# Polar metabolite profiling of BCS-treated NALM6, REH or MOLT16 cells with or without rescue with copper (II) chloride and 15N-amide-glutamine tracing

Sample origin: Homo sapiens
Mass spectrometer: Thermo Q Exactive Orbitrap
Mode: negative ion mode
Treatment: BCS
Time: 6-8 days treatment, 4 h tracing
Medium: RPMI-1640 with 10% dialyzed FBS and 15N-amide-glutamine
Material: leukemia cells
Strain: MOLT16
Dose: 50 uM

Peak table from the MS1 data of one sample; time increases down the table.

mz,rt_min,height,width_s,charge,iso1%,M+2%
363.039,11.32,4.3e5,20,-,-,-
333.058,11.32,1.9e5,16,-,-,-
267.036,11.32,1.7e5,9,-,-,-
417.061,11.34,1.9e5,11,-,-,-
228.997,11.37,9.1e5,4,-,-,-
391.033,11.39,1.8e6,4,1,13,-
201.053,11.39,1.7e6,15,-,-,-
134.989,11.39,5.9e5,6,-,-,-
390.037,11.39,4.0e5,4,-,-,-
245.042,11.39,2.6e5,4,-,-,-
229.977,11.39,2.5e5,3,-,-,-
667.025,11.39,1.9e5,28,-,-,-
232.028,11.39,1.8e5,6,-,-,-
395.027,11.39,1.8e5,16,-,-,-
372.004,11.39,1.6e5,15,-,-,-
317.016,11.41,3.0e5,12,-,-,-
357.971,11.41,2.3e5,12,-,-,-
263.945,11.41,1.7e5,12,-,-,-
458.904,11.41,1.6e5,4,-,-,-
338.967,11.41,1.5e5,13,-,-,-
261.949,11.44,1.6e6,15,-,-,-
341.073,11.44,6.4e5,7,1,15,-
239.005,11.44,3.0e5,15,-,-,-
426.023,11.47,1.1e6,3,1,9,-
735.980,11.47,4.1e5,10,-,-,-
135.036,11.49,8.0e5,10,-,-,-
157.013,11.49,6.1e5,12,-,-,-
237.026,11.49,5.5e5,9,-,-,-
303.084,11.49,4.8e5,9,1,7,-
275.014,11.49,1.8e5,11,-,-,-
285.074,11.49,1.7e5,9,-,-,-
359.074,11.51,6.4e5,14,-,-,-
451.074,11.51,1.9e5,15,1,23,-
206.032,11.52,1.2e6,12,-,-,-
135.027,11.52,5.9e5,12,-,-,-
134.048,11.52,5.8e5,13,-,-,-
293.051,11.52,1.7e5,27,-,-,-
350.054,11.52,1.7e5,13,-,-,-
142.016,11.52,1.7e5,27,-,-,-
162.042,11.52,1.5e5,12,-,-,-
188.021,11.54,1.0e6,24,-,-,-
214.018,11.54,4.9e5,12,-,-,-
155.002,11.54,3.7e5,12,-,-,-
184.987,11.54,3.0e5,12,-,-,-
235.047,11.54,2.9e5,10,-,-,-
277.057,11.54,2.5e5,10,-,-,-
402.012,11.54,2.5e5,10,-,-,-
488.052,11.54,2.2e5,10,-,-,-
275.042,11.54,1.9e5,15,-,-,-
426.070,11.54,1.6e5,27,-,-,-
334.011,11.56,1.5e6,9,-,-,-
263.022,11.56,4.1e5,9,-,-,-
246.991,11.56,2.0e5,6,-,-,-
368.977,11.56,1.7e5,10,-,-,-
316.012,11.56,1.6e5,11,-,-,-
404.029,11.57,2.3e6,13,1,16,-
421.044,11.57,1.2e6,13,-,-,-
149.011,11.57,7.7e5,10,-,-,-
135.037,11.57,7.1e5,9,-,-,-
403.032,11.57,6.2e5,15,-,-,-
334.023,11.57,4.4e5,9,1,22,-
72.993,11.57,4.2e5,10,-,-,-
161.011,11.57,3.4e5,16,-,-,-
155.994,11.57,3.4e5,25,-,-,-
263.053,11.57,3.2e5,10,-,-,-
365.018,11.57,2.5e5,8,-,-,-
219.063,11.57,2.0e5,7,-,-,-
403.045,11.57,1.7e5,9,-,-,-
407.028,11.59,1.7e6,25,-,-,-
115.005,11.59,1.6e6,6,-,-,-
87.009,11.59,1.2e6,10,-,-,-
257.982,11.59,1.1e6,3,-,-,-
228.997,11.59,1.1e6,12,1,7,-
146.047,11.59,1.0e6,6,-,-,-
390.037,11.59,7.6e5,3,-,-,-
164.058,11.59,7.6e5,6,-,-,-
381.049,11.59,6.9e5,4,-,-,-
295.031,11.59,5.8e5,3,-,-,-
303.017,11.59,5.5e5,3,-,-,-
135.058,11.59,5.3e5,6,-,-,-
364.992,11.59,4.8e5,12,-,-,-
335.044,11.59,4.7e5,15,1,17,-
171.008,11.59,4.5e5,4,-,-,-
190.037,11.59,4.5e5,9,-,-,-
382.064,11.59,3.3e5,3,-,-,-
367.052,11.59,3.3e5,3,-,-,-
71.014,11.59,3.1e5,27,-,-,-
390.049,11.59,3.0e5,4,1,9,-
85.030,11.59,2.8e5,25,-,-,-
319.078,11.59,2.8e5,4,-,-,-
427.055,11.59,2.3e5,3,-,-,-
100.986,11.59,2.0e5,12,-,-,-
135.041,11.59,1.9e5,10,-,-,-
290.100,11.59,1.9e5,3,-,-,-
351.058,11.59,1.9e5,15,-,-,-
130.024,11.59,1.7e5,24,-,-,-
380.050,11.59,1.6e5,4,-,-,-
166.056,11.59,1.6e5,27,-,-,-
172.959,11.62,4.4e5,9,-,-,-
80.965,11.64,6.7e5,15,-,-,-
106.997,11.64,5.6e5,15,-,-,-
95.980,11.64,4.7e5,15,-,-,-
96.978,11.64,3.2e5,15,-,-,-
112.990,11.64,2.8e5,7,-,-,-
83.014,11.64,2.1e5,15,-,-,-
99.009,11.67,7.5e5,7,-,-,-
129.032,11.67,3.4e5,24,-,-,-
91.022,11.67,2.2e5,15,-,-,-
427.043,11.67,2.0e5,3,-,-,-
261.967,11.67,1.8e5,7,-,-,-
116.037,11.67,1.6e5,16,-,-,-
89.025,11.69,8.3e5,7,-,-,-
100.989,11.69,8.0e5,6,-,-,-
337.023,11.69,6.5e5,7,1,11,-
135.037,11.69,5.5e5,7,-,-,-
155.002,11.69,3.8e5,10,-,-,-
265.057,11.69,2.2e5,7,-,-,-
144.032,11.69,2.2e5,27,-,-,-
440.999,11.69,2.2e5,7,-,-,-
179.021,11.69,2.2e5,7,-,-,-
130.016,11.69,2.0e5,25,-,-,-
333.047,11.69,1.9e5,7,-,-,-
183.042,11.69,1.8e5,18,-,-,-
336.027,11.69,1.7e5,7,-,-,-
197.997,11.69,1.7e5,10,-,-,-
183.014,11.69,1.6e5,16,-,-,-
197.978,11.69,1.5e5,16,-,-,-
570.108,11.71,2.2e5,7,1,31,-
450.090,11.71,2.1e5,7,1,10,-
83.025,11.72,2.0e6,6,-,-,-
98.025,11.72,1.1e6,6,-,-,-
109.042,11.72,9.1e5,6,-,-,-
86.025,11.72,7.8e5,6,-,-,-
99.020,11.72,7.0e5,6,-,-,-
96.009,11.72,6.7e5,6,-,-,-
88.004,11.72,5.0e5,16,-,-,-
74.025,11.72,4.9e5,16,-,-,-
72.993,11.72,4.6e5,6,-,-,-
426.024,11.72,4.0e5,6,-,-,-
390.983,11.72,3.1e5,12,-,-,-
84.009,11.72,3.0e5,6,-,-,-
112.006,11.72,3.0e5,6,-,-,-
103.004,11.72,2.9e5,24,-,-,-
134.049,11.72,2.7e5,33,-,-,-
78.959,11.72,2.5e5,4,-,-,-
153.032,11.72,2.4e5,6,-,-,-
367.051,11.72,2.3e5,13,1,10,-
116.985,11.72,2.3e5,9,-,-,-
165.032,11.72,2.2e5,6,-,-,-
168.985,11.72,2.0e5,4,-,-,-
353.054,11.72,1.9e5,10,-,-,-
121.042,11.72,1.8e5,28,-,-,-
127.017,11.72,1.8e5,9,-,-,-
87.020,11.72,1.6e5,15,-,-,-
81.046,11.72,1.6e5,15,-,-,-
406.044,11.74,1.2e6,13,-,-,-
381.080,11.74,7.6e5,15,-,-,-
312.008,11.74,6.7e5,12,-,-,-
439.035,11.74,6.3e5,6,-,-,-
363.088,11.74,3.9e5,13,-,-,-
405.048,11.74,3.3e5,12,-,-,-
365.037,11.74,2.8e5,13,1,19,-
290.100,11.74,2.4e5,13,-,-,-
408.048,11.74,1.9e5,14,-,-,-
314.007,11.74,1.7e5,12,-,-,-
410.103,11.74,1.5e5,12,-,-,-
424.055,11.74,2.2e6,12,-,-,-
393.049,11.74,3.6e5,9,-,-,-
165.097,11.74,2.7e5,12,-,-,-
308.982,11.74,2.5e5,15,-,-,-
140.982,11.74,2.4e5,10,-,-,-
318.095,11.74,1.9e5,12,-,-,-
737.997,11.74,1.6e5,9,-,-,-
572.123,11.79,4.0e5,10,1,22,-
425.057,11.79,1.6e5,9,-,-,-
485.061,11.79,1.6e5,10,-,-,-
441.051,11.79,1.4e6,11,1,14,3
267.036,11.79,1.0e6,12,1,10,-
409.100,11.79,7.3e5,14,-,-,-
423.059,11.79,5.3e5,13,-,-,-
417.053,11.79,4.6e5,6,1,16,-
443.014,11.79,4.1e5,10,1,16,-
348.058,11.79,3.6e5,13,-,-,-
279.037,11.79,2.3e5,8,-,-,-
193.036,11.79,1.9e5,13,-,-,-
363.069,11.81,1.8e6,24,-,-,-
338.967,11.81,2.7e5,9,-,-,-
87.009,11.82,1.5e6,13,-,-,-
345.058,11.82,1.1e6,9,1,19,-
99.009,11.82,7.3e5,9,-,-,-
611.146,11.82,2.8e5,8,-,-,-
301.068,11.82,2.6e5,9,-,-,-
191.038,11.82,2.0e5,16,-,-,-
152.037,11.82,2.0e5,37,-,-,-
618.156,11.82,1.9e5,7,-,-,-
170.011,11.82,1.9e5,64,-,-,-
269.015,11.82,1.6e5,12,-,-,-
178.993,11.82,1.6e5,9,-,-,-
651.077,11.83,1.6e5,7,-,-,-
201.053,11.84,1.2e6,19,1,11,-
